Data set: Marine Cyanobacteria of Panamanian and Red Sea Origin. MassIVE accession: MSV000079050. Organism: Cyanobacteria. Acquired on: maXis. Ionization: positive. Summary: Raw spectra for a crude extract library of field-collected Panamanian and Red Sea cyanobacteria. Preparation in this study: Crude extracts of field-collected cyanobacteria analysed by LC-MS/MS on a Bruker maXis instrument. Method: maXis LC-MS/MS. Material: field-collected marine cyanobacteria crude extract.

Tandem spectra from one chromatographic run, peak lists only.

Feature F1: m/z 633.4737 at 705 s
{633.4706, 1000}; {561.2829, 308}; {562.2850, 113}
{563.2971, 66}; {461.2350, 50}; {630.4619, 36}
{391.2521, 32}; {631.4680, 31}; {533.2515, 30}
{506.2777, 24}; {631.6184, 24}; {459.2171, 24}
{142.0679, 23}; {474.2300, 23}; {170.0912, 23}
{203.1107, 23}; {171.0591, 22}; {156.0721, 21}
{577.4594, 20}; {264.2627, 20}; {519.3796, 20}
{358.2214, 19}; {287.1615, 18}; {243.1142, 18}
{535.3006, 17}; {155.0632, 17}; {159.1197, 17}
{392.2462, 17}; {460.2260, 17}; {564.2945, 17}
{607.3163, 17}; {338.2374, 17}; {447.2501, 16}
{464.2447, 16}; {199.0934, 15}; {535.3538, 15}

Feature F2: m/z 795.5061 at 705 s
{795.5036, 1000}; {519.2908, 197}; {517.2731, 192}
{518.2789, 116}; {185.0408, 104}; {793.5237, 99}
{639.4128, 93}; {334.2419, 86}; {792.4973, 82}
{465.2572, 78}; {146.1139, 77}; {163.1449, 77}
{792.5990, 74}; {554.2969, 71}; {667.3862, 68}
{311.2535, 66}; {203.1542, 65}; {457.2017, 64}
{520.2974, 61}; {145.0992, 61}; {313.2711, 61}
{668.3967, 61}; {434.2650, 60}; {333.2394, 58}
{543.2965, 58}; {619.2786, 56}; {638.4074, 56}
{793.5718, 54}; {98.9809, 53}; {483.2187, 53}
{101.0214, 52}; {308.1808, 52}; {518.3551, 52}
{189.1942, 51}; {750.4993, 51}; {158.1290, 50}

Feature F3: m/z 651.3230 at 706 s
{651.3182, 1000}; {578.2890, 403}; {579.2913, 168}
{477.2272, 55}; {564.2740, 50}; {463.2131, 45}
{478.2333, 45}; {580.2938, 40}; {561.2861, 36}
{623.2852, 36}; {624.2902, 23}; {577.2796, 22}
{550.2525, 22}; {450.2413, 21}; {563.2678, 20}
{565.2712, 20}; {562.2884, 19}; {607.3268, 17}
{479.2408, 16}; {633.3096, 16}; {464.2172, 15}
{549.2508, 15}; {435.2174, 15}; {608.3341, 12}
{559.2749, 12}; {634.3113, 12}; {436.2264, 12}
{503.2460, 11}; {551.2564, 10}; {533.2562, 10}
{605.2740, 8}

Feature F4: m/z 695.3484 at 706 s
{695.3414, 1000}; {594.3188, 492}; {390.2464, 393}
{595.3196, 230}; {593.3100, 189}; {493.2596, 159}
{579.2932, 137}; {391.2511, 129}; {565.2830, 117}
{621.3058, 116}; {575.2669, 108}; {521.2906, 95}
{596.3149, 87}; {372.2325, 85}; {566.2833, 81}
{547.2621, 78}; {580.3014, 64}; {623.3323, 55}
{596.3506, 53}; {491.2106, 51}; {502.2386, 50}
{447.2609, 49}; {693.5507, 49}; {576.2662, 48}
{692.3552, 48}; {592.2690, 46}; {650.2941, 46}
{501.2253, 46}; {522.2861, 46}; {548.2835, 44}
{649.3062, 44}; {492.2109, 43}; {503.2416, 43}
{622.3170, 43}; {56.0588, 42}; {351.1702, 41}

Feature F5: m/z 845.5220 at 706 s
{845.5166, 1000}; {543.2905, 233}; {544.2948, 85}
{585.2912, 71}; {843.6251, 63}; {545.3015, 61}
{559.2735, 60}; {843.5649, 54}; {109.1006, 53}
{274.1673, 49}; {374.2508, 48}; {557.7629, 48}
{203.1419, 46}; {521.3144, 44}; {503.2379, 43}
{832.5132, 39}; {134.0916, 38}; {243.0911, 38}
{563.2917, 37}; {841.5672, 37}; {783.5330, 36}
{359.2571, 35}; {619.2803, 35}; {487.2558, 34}
{318.1664, 32}; {421.2633, 32}; {841.6844, 32}

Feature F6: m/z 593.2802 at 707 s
{593.2764, 1000}; {503.2446, 896}; {549.2861, 266}
{504.2484, 248}; {550.2881, 115}; {591.3857, 79}
{590.4482, 78}; {505.2462, 69}; {420.2310, 60}
{521.2928, 53}; {421.2382, 53}; {565.2795, 51}
{492.2123, 44}; {488.2213, 28}; {522.2914, 27}
{475.2492, 25}; {449.2717, 23}; {537.2504, 23}
{566.2825, 21}; {493.2565, 19}; {591.4429, 19}
{422.2414, 19}; {477.2279, 18}

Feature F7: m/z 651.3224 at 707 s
{651.3182, 1000}; {578.2889, 366}; {579.2917, 159}
{477.2280, 65}; {561.2870, 62}; {564.2687, 56}
{463.2114, 52}; {563.2692, 45}; {478.2318, 43}
{562.2866, 35}; {549.2535, 31}; {633.3097, 31}
{577.2770, 27}; {435.2175, 26}; {623.2844, 26}
{550.2578, 23}; {503.2487, 22}; {580.2954, 21}
{450.2405, 21}; {464.2205, 20}; {624.2873, 19}
{565.2668, 19}; {449.2305, 16}; {559.2784, 15}
{506.2571, 13}; {649.4537, 13}; {607.3304, 12}
{532.2413, 11}; {479.2356, 10}; {634.3007, 10}
{560.2778, 10}; {393.2555, 10}; {505.2563, 10}
{448.2285, 10}; {551.2537, 9}; {608.3377, 9}

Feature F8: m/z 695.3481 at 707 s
{695.3425, 1000}; {594.3205, 329}; {390.2440, 321}
{493.2569, 138}; {595.3264, 138}; {692.4716, 134}
{593.3127, 103}; {521.2877, 72}; {566.2838, 68}
{693.3535, 67}; {448.3043, 65}; {565.2841, 65}
{693.4711, 65}; {622.3172, 63}; {391.2488, 56}
{650.2936, 56}; {392.2507, 52}; {374.2174, 51}
{575.2673, 48}; {596.3294, 44}; {576.2625, 43}
{289.1999, 40}; {320.6642, 40}; {621.3088, 40}
{691.4417, 40}; {692.5430, 40}; {133.0835, 39}
{153.1298, 39}; {296.1323, 38}; {121.0995, 37}
{340.2137, 37}; {502.2207, 37}; {577.2777, 36}
{607.2778, 36}; {649.2953, 36}; {691.6080, 36}

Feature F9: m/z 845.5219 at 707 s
{845.5204, 1000}; {543.2897, 538}; {359.2730, 68}
{441.7970, 61}; {593.4020, 61}; {328.1470, 59}
{119.0868, 59}; {544.2917, 54}; {191.0975, 52}
{227.2033, 52}; {374.2619, 50}; {545.3199, 49}
{649.4095, 49}; {288.0038, 49}; {513.7560, 49}
{571.6776, 49}; {843.5201, 49}; {238.9835, 48}
{503.2320, 48}; {835.0620, 44}; {360.2644, 44}
{559.2841, 41}; {543.3746, 38}; {787.4053, 37}
{782.5375, 36}; {565.7641, 35}; {105.0706, 33}

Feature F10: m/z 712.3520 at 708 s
{591.2598, 1000}; {592.2629, 310}; {531.2379, 301}
{559.2328, 235}; {712.3505, 139}; {532.2438, 99}
{515.2450, 94}; {593.2658, 93}; {560.2381, 82}
{485.2385, 69}; {710.5218, 54}; {710.5843, 46}
{516.2473, 42}; {541.2200, 39}; {146.1198, 37}
{594.2631, 35}; {534.2453, 29}; {654.3379, 29}
{503.2435, 27}; {262.2530, 27}; {653.3345, 25}
{696.5367, 24}; {519.2343, 23}; {486.2074, 23}
{514.2385, 23}; {607.2634, 22}; {499.2257, 21}
{560.3325, 21}; {280.2644, 21}; {533.2535, 21}

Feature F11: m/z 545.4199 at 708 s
{545.4191, 1000}; {543.4106, 82}; {243.0343, 79}
{315.1432, 74}; {347.1742, 73}; {170.1095, 70}
{227.0564, 70}; {279.1259, 70}; {105.0717, 67}
{137.0427, 67}; {532.2667, 67}; {356.6654, 65}
{527.4325, 65}; {81.9289, 64}; {293.1334, 50}
{543.3659, 43}

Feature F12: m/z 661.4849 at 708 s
{559.2700, 1000}; {560.2708, 263}; {587.2670, 238}
{619.2883, 232}; {549.2857, 215}; {459.2174, 178}
{661.4796, 160}; {577.2845, 152}; {388.2296, 131}
{503.2412, 125}; {486.2000, 122}; {659.4557, 108}
{550.2867, 105}; {588.2709, 92}; {485.2295, 89}
{658.5246, 81}; {359.2566, 76}; {473.2361, 67}
{620.2941, 65}; {276.1428, 63}; {591.2668, 61}
{148.1068, 53}; {563.4891, 53}; {137.0450, 52}
{412.2280, 52}; {657.5251, 52}; {356.2073, 50}
{360.2387, 50}; {605.2966, 49}; {487.2214, 48}
{361.2382, 47}; {406.2278, 47}; {269.2044, 45}
{516.9118, 43}; {659.5369, 42}; {131.0873, 40}

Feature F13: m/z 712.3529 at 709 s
{591.2603, 1000}; {592.2610, 336}; {531.2376, 236}
{559.2310, 231}; {712.3478, 192}; {560.2355, 140}
{532.2403, 102}; {515.2442, 89}; {710.5116, 88}
{593.2627, 86}; {485.2321, 79}; {516.2460, 58}
{710.5867, 53}; {500.2163, 41}; {561.2279, 40}
{541.2303, 38}; {487.2443, 37}; {487.2064, 37}
{486.2093, 34}; {710.6526, 33}; {534.4894, 32}
{460.2196, 31}; {534.2519, 29}; {633.3177, 28}
{709.1802, 27}; {710.4052, 27}; {513.2284, 26}
{533.2393, 25}; {548.2649, 24}; {579.2950, 23}
{505.2866, 22}; {607.2635, 22}; {653.3362, 22}
{262.2518, 21}; {654.3333, 20}; {699.5303, 20}

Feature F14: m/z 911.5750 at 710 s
{911.5705, 1000}; {657.3488, 148}; {658.3487, 68}
{311.2664, 57}; {907.5533, 33}; {580.2640, 32}
{105.0697, 32}; {347.0973, 32}; {606.2363, 29}
{908.6265, 28}; {909.6330, 28}; {547.4750, 27}
{313.2606, 26}; {475.2948, 26}; {123.1203, 25}
{312.2627, 25}; {495.2944, 25}; {749.5024, 25}
{513.8099, 25}; {95.0806, 24}; {146.1159, 24}
{367.2861, 24}; {715.8380, 24}; {909.5615, 23}
{750.5136, 23}; {548.4547, 20}; {907.6360, 20}
{659.3535, 19}; {909.5075, 19}; {503.2347, 18}
{672.4502, 18}; {171.1172, 17}; {638.2713, 16}

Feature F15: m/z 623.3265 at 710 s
{623.3228, 1000}; {549.2843, 270}; {577.2800, 234}
{550.2859, 175}; {578.2836, 132}; {580.3358, 121}
{503.2414, 107}; {579.2856, 100}; {449.2426, 72}
{421.2383, 71}; {477.2233, 70}; {563.2634, 69}
{596.3802, 68}; {485.3536, 67}; {435.2209, 65}
{356.6878, 65}; {340.3651, 63}; {553.2733, 63}
{595.3214, 63}; {505.2668, 62}; {476.2148, 59}
{340.1874, 58}; {620.7711, 58}; {295.1180, 57}
{602.5850, 56}; {621.4396, 56}; {450.2457, 56}
{128.1221, 55}; {357.1988, 55}; {238.1019, 54}
{559.2693, 53}; {607.2766, 53}; {142.0703, 52}
{245.1253, 52}; {199.1114, 51}; {463.2035, 50}

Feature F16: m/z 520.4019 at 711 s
{520.4010, 1000}; {250.1430, 287}; {278.1441, 129}
{151.1428, 125}; {297.1413, 120}; {232.1371, 119}
{209.1152, 115}; {251.1465, 114}; {486.3891, 105}
{518.4631, 97}; {149.0949, 93}; {256.1795, 93}
{88.1022, 86}; {345.8081, 84}; {372.2388, 82}
{242.1761, 79}; {517.4424, 79}; {504.2466, 71}
{105.0678, 62}; {390.2275, 61}; {465.2166, 61}
{208.1311, 60}; {271.1478, 60}; {408.2623, 58}
{107.0850, 55}; {518.3713, 54}

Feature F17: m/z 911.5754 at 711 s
{911.5693, 1000}; {657.3445, 221}; {415.1744, 72}
{658.3456, 71}; {527.2972, 66}; {471.2355, 52}
{731.4158, 39}; {311.2565, 38}; {749.4227, 31}
{749.5110, 29}; {659.3500, 28}; {312.2610, 27}
{495.2915, 25}; {639.4249, 24}; {675.3506, 23}
{579.2527, 20}; {163.1093, 19}; {267.1250, 19}
{563.2330, 18}; {637.2914, 18}; {351.0981, 16}
{805.4745, 16}; {909.6448, 16}; {578.3538, 16}
{145.1015, 15}; {737.3503, 15}; {799.5321, 15}
{219.1728, 15}; {607.2892, 15}; {619.2834, 15}
{658.0739, 15}; {693.3522, 15}; {147.1225, 14}
{751.5588, 14}; {179.1414, 14}; {597.7455, 14}

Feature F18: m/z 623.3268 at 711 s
{623.3202, 1000}; {549.2854, 274}; {577.2826, 252}
{578.2815, 234}; {550.2825, 180}; {477.2287, 146}
{476.2256, 130}; {312.2932, 107}; {449.2353, 89}
{551.2891, 87}; {548.2576, 86}; {105.0675, 77}
{621.4680, 69}; {119.0846, 68}; {503.2454, 65}
{477.2689, 64}; {127.0527, 62}; {206.0462, 56}
{493.2224, 56}; {594.3156, 55}; {342.6936, 52}
{407.2112, 52}; {602.5832, 50}; {173.1407, 48}
{489.2138, 47}; {579.2975, 47}; {283.2663, 46}
{490.2348, 46}; {133.0959, 45}; {475.2371, 42}
{581.4724, 42}; {604.5937, 42}; {406.2169, 41}
{563.2657, 41}; {575.2509, 41}; {547.2661, 39}

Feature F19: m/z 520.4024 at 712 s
{520.3992, 1000}; {250.1438, 249}; {518.4703, 100}
{163.1078, 92}; {251.1436, 88}; {297.1465, 75}
{181.1273, 74}; {397.2967, 72}; {278.1307, 69}
{296.1471, 69}; {190.1233, 67}; {191.1069, 66}
{271.1602, 64}; {107.0495, 63}; {153.0510, 62}
{517.3954, 61}; {408.2815, 60}; {149.1177, 59}
{226.1282, 59}; {518.3578, 59}; {135.0861, 55}
{133.0656, 51}; {176.1074, 51}; {149.0972, 48}
{208.1284, 42}; {232.1323, 41}; {236.1251, 38}
{391.2439, 38}

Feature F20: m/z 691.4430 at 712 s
{691.4385, 1000}; {251.0903, 689}; {519.2889, 172}
{205.0876, 167}; {688.4819, 142}; {390.2481, 130}
{233.0821, 117}; {631.4255, 105}; {689.4772, 100}
{407.1667, 90}; {183.1128, 83}; {632.4438, 82}
{187.0782, 76}; {463.2232, 73}; {644.3206, 71}
{391.2450, 70}; {520.2974, 70}; {284.2936, 68}
{269.1006, 65}; {252.0938, 64}; {576.3610, 63}
{513.4965, 61}; {633.4233, 61}; {266.2830, 60}
{325.1701, 53}; {157.1126, 51}; {645.4484, 51}
{687.5460, 51}; {223.0931, 49}; {181.0845, 49}
{194.1003, 49}; {459.2638, 48}; {68.9161, 47}
{232.1733, 47}; {219.1342, 46}; {189.0975, 44}

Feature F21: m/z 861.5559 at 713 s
{415.1745, 1000}; {527.2997, 874}; {471.2369, 796}
{749.4236, 637}; {693.3611, 556}; {528.3045, 297}
{637.2990, 279}; {750.4268, 266}; {694.3670, 263}
{149.0599, 251}; {861.5511, 243}; {163.1111, 233}
{472.2412, 202}; {675.3553, 200}; {638.2996, 167}
{731.4151, 155}; {581.2377, 155}; {267.1224, 145}
{219.1753, 134}; {619.2855, 134}; {563.2277, 131}
{751.4266, 118}; {416.1748, 105}; {323.1856, 101}
{584.3638, 101}; {858.5271, 98}; {529.3040, 94}
{583.3622, 93}; {732.4268, 87}; {843.5364, 85}
{787.4703, 80}; {859.5379, 77}; {676.3530, 76}
{564.2404, 75}; {332.1878, 74}; {582.2369, 73}

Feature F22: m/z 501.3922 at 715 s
{501.3908, 1000}; {121.0612, 81}; {366.6842, 75}
{382.7058, 75}; {167.0331, 72}; {209.0748, 72}
{173.0950, 70}; {416.1377, 70}; {424.3405, 70}
{498.4262, 69}; {375.2494, 65}; {499.3746, 53}
{390.2460, 48}

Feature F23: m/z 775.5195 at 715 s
{775.5163, 1000}; {772.5064, 361}; {334.1621, 354}
{295.1133, 289}; {773.5059, 239}; {714.4879, 191}
{277.1076, 179}; {351.1841, 169}; {715.4937, 157}
{243.1378, 149}; {654.4646, 147}; {213.0921, 141}
{542.3499, 141}; {602.3643, 139}; {104.1080, 133}
{306.1754, 128}; {495.3558, 125}; {658.4327, 120}
{288.1635, 119}; {772.5854, 112}; {307.1552, 108}
{350.2975, 101}; {316.1499, 100}; {439.2839, 100}
{344.2417, 98}; {560.2749, 97}; {175.8480, 95}
{630.7626, 95}; {255.1047, 93}; {271.1558, 93}
{408.3003, 92}; {518.9076, 92}; {144.0804, 90}
{672.9114, 90}; {663.3873, 89}; {287.1665, 87}

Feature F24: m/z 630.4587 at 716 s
{376.2299, 1000}; {630.4534, 557}; {390.2506, 480}
{378.2298, 373}; {377.2343, 361}; {372.2285, 345}
{97.0091, 281}; {628.5131, 263}; {486.3595, 239}
{171.0626, 223}; {359.2124, 223}; {627.4346, 220}
{344.1992, 214}; {358.2184, 214}; {391.2548, 211}
{407.2157, 211}; {628.4576, 211}; {191.0973, 193}
{252.2664, 193}; {439.3670, 187}; {560.2792, 174}
{627.3929, 174}; {627.5855, 171}; {485.3409, 159}
{119.0812, 156}; {612.4874, 153}; {615.5123, 144}
{340.2034, 138}; {627.3176, 138}; {137.0414, 135}
{200.1088, 135}; {326.1879, 135}; {140.0533, 131}
{627.2375, 131}; {243.1165, 128}; {628.2989, 128}

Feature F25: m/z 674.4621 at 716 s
{674.4575, 1000}; {671.4714, 440}; {184.0754, 396}
{294.1295, 392}; {391.2531, 340}; {248.1359, 328}
{672.4818, 324}; {432.2384, 256}; {477.3157, 256}
{512.4952, 256}; {98.0294, 248}; {672.2587, 244}
{135.1181, 240}; {151.1207, 240}; {257.1225, 240}
{671.2634, 240}; {166.0997, 232}; {670.5467, 228}
{670.6363, 228}; {575.4904, 224}; {166.0741, 220}
{149.0994, 212}; {541.3462, 212}; {233.1094, 200}
{138.0674, 196}; {390.2513, 196}; {390.2144, 188}
{615.4199, 188}; {671.3452, 188}; {672.3619, 188}
{672.5396, 184}; {533.3694, 176}; {655.5037, 176}
{205.0792, 168}; {577.5191, 168}; {295.1387, 164}

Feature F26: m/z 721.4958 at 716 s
{721.4857, 1000}; {605.2736, 938}; {531.2365, 525}
{719.4685, 435}; {559.2316, 226}; {390.2463, 201}
{309.1415, 138}; {719.5469, 124}; {358.2179, 111}
{372.2373, 108}; {541.2178, 106}; {485.2261, 104}
{718.5641, 102}; {533.2784, 101}; {543.5200, 93}
{366.7106, 91}; {423.3076, 91}; {513.2197, 90}
{500.2111, 87}; {481.7415, 86}; {589.4307, 86}
{141.0422, 85}; {313.2695, 85}; {503.2375, 85}
{271.2114, 83}; {313.3026, 83}; {261.2624, 81}
{355.2167, 81}; {402.1906, 81}; {515.2464, 81}
{145.8139, 78}; {188.0687, 78}; {196.1003, 78}
{699.6213, 78}; {607.3320, 76}; {140.0546, 75}

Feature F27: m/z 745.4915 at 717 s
{745.4822, 1000}; {742.6162, 302}; {741.6166, 286}
{743.4825, 235}; {517.2806, 193}; {321.1695, 156}
{381.3146, 141}; {149.1323, 124}; {742.3809, 122}
{495.2982, 110}; {439.3817, 105}; {469.2765, 104}
{415.2213, 89}; {286.2378, 80}; {346.6962, 80}
{159.1189, 77}; {522.7746, 77}; {743.6111, 77}
{731.6479, 76}; {505.7184, 75}; {185.1375, 74}
{690.2110, 74}; {454.8038, 72}; {742.7336, 72}
{105.0690, 71}; {261.1483, 69}; {131.0839, 67}
{217.1063, 67}; {691.4424, 67}; {470.2704, 66}
{675.6457, 65}; {157.1002, 64}; {161.1305, 59}
{203.1566, 57}; {116.0698, 56}; {742.5457, 56}

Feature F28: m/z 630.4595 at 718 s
{376.2295, 1000}; {390.2419, 873}; {630.4527, 587}
{214.1504, 488}; {377.2253, 488}; {628.4453, 455}
{628.3148, 423}; {344.2020, 418}; {222.0970, 390}
{372.2325, 390}; {628.5073, 385}; {243.1276, 366}
{611.4859, 357}; {627.4321, 329}; {191.1551, 301}
{466.7313, 291}; {279.6975, 282}; {485.3524, 272}
{291.2359, 268}; {373.2391, 253}; {628.8275, 249}
{200.1364, 244}; {617.4686, 244}; {627.9174, 239}
{97.0110, 216}; {143.0836, 216}; {374.2114, 216}
{627.3875, 216}; {208.0777, 211}; {358.2159, 211}
{386.2077, 211}; {597.3135, 197}; {520.2892, 193}
{626.8768, 188}; {507.3173, 183}; {612.5859, 178}

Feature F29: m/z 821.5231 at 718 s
{821.5172, 1000}; {517.2756, 214}; {519.2887, 122}
{819.5162, 119}; {818.6037, 102}; {545.3087, 73}
{818.5394, 72}; {520.2981, 70}; {221.1232, 66}
{408.3246, 66}; {522.2568, 65}; {817.5681, 64}
{518.2787, 62}; {818.4924, 61}; {158.1866, 60}
{257.1802, 59}; {175.1441, 58}; {543.3006, 58}
{130.0292, 57}; {179.1336, 56}; {588.4613, 56}
{223.1465, 47}; {591.5062, 42}; {777.5527, 42}
{819.6127, 42}; {819.9078, 42}; {360.2258, 41}
{333.2589, 40}; {802.6104, 38}; {486.2761, 36}

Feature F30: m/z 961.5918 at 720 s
{961.5847, 1000}; {659.3582, 82}; {958.5902, 71}
{959.6818, 58}; {660.3738, 55}; {313.2767, 52}
{605.3926, 49}; {800.5473, 49}; {957.6591, 47}
{799.5300, 45}; {314.2708, 43}; {959.5987, 41}
{305.9225, 41}; {507.3609, 41}; {661.3625, 40}
{599.3951, 38}; {605.4284, 38}; {705.3417, 38}
{345.2572, 34}; {899.5715, 34}; {286.1604, 32}
{426.2763, 32}; {699.8847, 32}; {225.9219, 31}
{959.5185, 31}; {743.5523, 31}; {838.5350, 27}
{957.6121, 27}; {392.2155, 25}; {494.3175, 25}
{495.3316, 24}; {606.4161, 24}; {959.1389, 24}
{370.1996, 23}; {497.3203, 21}; {821.5333, 21}

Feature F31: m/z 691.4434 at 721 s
{691.4386, 1000}; {688.4745, 779}; {689.4755, 491}
{251.0907, 476}; {205.0863, 191}; {233.0830, 157}
{628.4528, 142}; {519.2930, 130}; {631.4155, 124}
{459.2758, 111}; {308.1506, 96}; {223.0956, 85}
{516.3276, 85}; {309.1505, 81}; {290.1344, 79}
{269.1024, 79}; {632.4165, 76}; {244.1301, 74}
{576.3452, 73}; {280.1488, 70}; {520.3134, 68}
{234.1466, 68}; {629.4595, 67}; {252.0963, 66}
{404.2032, 61}; {187.0689, 60}; {133.0989, 56}
{433.2463, 51}; {161.0928, 51}; {177.0866, 50}
{263.1263, 50}; {390.2370, 50}; {577.3487, 48}
{313.1548, 46}; {216.1395, 45}; {305.1674, 45}

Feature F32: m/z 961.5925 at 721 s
{961.5826, 1000}; {659.3567, 141}; {313.2785, 86}
{660.3577, 73}; {958.5776, 59}; {705.3400, 54}
{959.6027, 50}; {799.5235, 47}; {239.2364, 41}
{380.1911, 40}; {498.3024, 38}; {314.2781, 37}
{364.1330, 34}; {320.2260, 28}; {216.0889, 28}
{124.1264, 28}; {508.3634, 28}; {593.3289, 28}
{898.5575, 28}; {459.7156, 27}; {659.0997, 26}
{494.3355, 26}; {958.6675, 23}; {661.3546, 23}
{167.0685, 22}; {371.2015, 22}; {494.8322, 22}
{405.1247, 21}; {426.2072, 21}; {605.3887, 21}
{398.1940, 19}; {507.3113, 19}; {899.5825, 19}
{944.5736, 18}; {205.1306, 17}; {499.0166, 17}

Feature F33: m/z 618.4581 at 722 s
{390.2464, 1000}; {391.2480, 323}; {313.2726, 162}
{372.2367, 102}; {615.4961, 97}; {314.2673, 83}
{392.2477, 64}; {135.1124, 48}; {616.5056, 47}
{358.2184, 43}; {180.0811, 42}; {602.5854, 37}
{169.0940, 37}; {211.1503, 36}; {225.1616, 34}
{105.0658, 33}; {97.0089, 32}; {201.1647, 32}
{285.2154, 30}; {257.2501, 30}; {618.4559, 30}
{121.0993, 29}; {141.0361, 29}; {567.2681, 29}
{161.1344, 28}; {374.2386, 28}; {604.5899, 27}
{187.1480, 26}; {267.2088, 26}; {222.0932, 25}
{165.1279, 24}; {487.3499, 24}; {153.0559, 24}
{192.0801, 24}; {278.2922, 23}; {128.0815, 23}

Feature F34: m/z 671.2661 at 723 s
{671.2607, 1000}; {621.2198, 270}; {593.2305, 227}
{594.2358, 173}; {390.2407, 165}; {537.2009, 136}
{653.2466, 134}; {441.1840, 114}; {595.2095, 108}
{493.1771, 105}; {575.2598, 99}; {654.2587, 92}
{549.2019, 88}; {610.4621, 87}; {607.2897, 84}
{655.2547, 83}; {456.2048, 82}; {535.2389, 82}
{539.1861, 76}; {557.2470, 76}; {585.2574, 75}
{284.0953, 73}; {110.1042, 71}; {154.0664, 71}
{471.2280, 71}; {504.7709, 71}; {526.1452, 71}
{639.8812, 71}; {669.3875, 71}; {153.0732, 70}
{167.0907, 70}; {617.2620, 70}; {123.1180, 69}
{189.1614, 69}; {358.2162, 69}; {622.2395, 69}

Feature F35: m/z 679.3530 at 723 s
{679.3490, 1000}; {559.2691, 811}; {633.3035, 358}
{560.2744, 218}; {549.2865, 137}; {587.2650, 131}
{561.2767, 121}; {550.2964, 114}; {577.2836, 114}
{634.3104, 113}; {473.2281, 106}; {677.4754, 100}
{459.2188, 95}; {519.3626, 95}; {588.2725, 85}
{422.2293, 83}; {427.2695, 79}; {635.2912, 78}
{311.2961, 77}; {308.1515, 72}; {411.2725, 69}
{664.4944, 68}; {243.2141, 67}; {580.2833, 65}
{514.2235, 64}; {474.2344, 60}; {523.4481, 59}
{579.2794, 57}; {145.0992, 56}; {251.1654, 56}
{511.2377, 56}; {332.1981, 55}; {503.2450, 55}
{404.2514, 54}; {450.8260, 53}; {340.1782, 52}

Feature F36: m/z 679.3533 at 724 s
{679.3474, 1000}; {559.2686, 553}; {560.2712, 351}
{587.2595, 275}; {634.3064, 218}; {633.3024, 155}
{677.4926, 137}; {562.2893, 134}; {549.2844, 120}
{561.2823, 114}; {485.2328, 106}; {473.2322, 104}
{411.2766, 101}; {577.2803, 96}; {588.2593, 89}
{525.3197, 88}; {550.2890, 83}; {676.4600, 81}
{578.2789, 78}; {381.2754, 75}; {486.2097, 75}
{248.1236, 73}; {140.0460, 66}; {408.2842, 66}
{460.2143, 66}; {204.1829, 65}; {219.2144, 65}
{392.2489, 65}; {344.1495, 62}; {353.1995, 62}
{578.5089, 59}; {580.3029, 59}; {574.2789, 56}
{161.0606, 55}; {474.2429, 54}; {404.2410, 52}

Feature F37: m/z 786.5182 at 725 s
{786.5128, 1000}; {346.1655, 139}; {300.1581, 112}
{666.4733, 100}; {726.4926, 86}; {727.5106, 82}
{784.6150, 81}; {310.1426, 77}; {619.2887, 68}
{721.4849, 59}; {318.1658, 55}; {282.1509, 54}
{254.1543, 53}; {537.2457, 53}; {784.5756, 51}
{615.3633, 50}; {272.1609, 49}; {728.5068, 49}
{328.1606, 46}; {614.3741, 46}; {670.4156, 45}
{344.1864, 45}; {329.2660, 43}; {560.2778, 42}
{784.5323, 42}; {359.2540, 41}; {593.4053, 41}
{783.5347, 39}; {722.4803, 38}; {616.4396, 37}
{554.3373, 37}; {783.6068, 36}; {547.4849, 35}
{783.6630, 35}; {161.1013, 34}; {255.2858, 34}

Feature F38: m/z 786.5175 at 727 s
{786.5126, 1000}; {346.1644, 287}; {666.4681, 120}
{726.4849, 120}; {318.1698, 115}; {727.4950, 113}
{300.1606, 100}; {328.1563, 76}; {347.1653, 67}
{614.3641, 64}; {728.4989, 61}; {364.1778, 59}
{282.1511, 58}; {784.6071, 57}; {674.3804, 52}
{554.3477, 51}; {721.4838, 49}; {616.3716, 45}
{615.3683, 44}; {188.1071, 42}; {301.1574, 42}
{705.5643, 39}; {292.1725, 38}; {559.2633, 37}
{555.3405, 37}; {216.0959, 35}; {311.2629, 35}
{593.4143, 35}; {329.1553, 31}; {158.0965, 31}
{783.5843, 31}; {537.2439, 30}; {256.1647, 30}
{254.1589, 28}; {591.2750, 28}; {784.5598, 28}

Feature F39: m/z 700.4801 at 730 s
{700.4772, 1000}; {320.1493, 181}; {640.4543, 133}
{528.3280, 123}; {526.5167, 102}; {641.4534, 76}
{302.1392, 63}; {508.5068, 59}; {317.1685, 56}
{529.3286, 54}; {321.1542, 51}; {274.1433, 50}
{228.1386, 48}; {588.3494, 44}; {416.2030, 43}
{256.1320, 40}; {509.5066, 39}; {420.2344, 38}
{472.2630, 37}; {404.2187, 35}; {292.1581, 34}
{696.6027, 34}; {284.2924, 33}; {246.1495, 30}
{285.3004, 29}; {533.3135, 29}; {266.2859, 28}
{393.2434, 28}; {589.3414, 28}; {201.1315, 26}
{514.1844, 25}; {584.3829, 25}; {590.3438, 25}
{455.2114, 24}; {527.5260, 23}; {630.2784, 23}

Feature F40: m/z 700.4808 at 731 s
{700.4739, 1000}; {640.4520, 150}; {320.1471, 131}
{528.3289, 112}; {274.1437, 82}; {256.1341, 74}
{641.4549, 63}; {302.1380, 57}; {292.1517, 53}
{228.1382, 51}; {416.2007, 48}; {529.3243, 45}
{588.3443, 41}; {526.5174, 31}; {321.1493, 27}
{508.5097, 26}; {275.1455, 25}; {484.3295, 25}
{476.2262, 24}; {404.2283, 24}; {589.3498, 23}
{417.2071, 21}; {219.1391, 20}; {246.1508, 20}
{230.1526, 20}; {257.1355, 20}; {131.0880, 20}
{317.1747, 18}; {229.1274, 18}; {283.2242, 18}
{445.2572, 18}; {477.2147, 18}; {589.4149, 18}
{165.0518, 17}; {264.2703, 17}; {284.1305, 17}
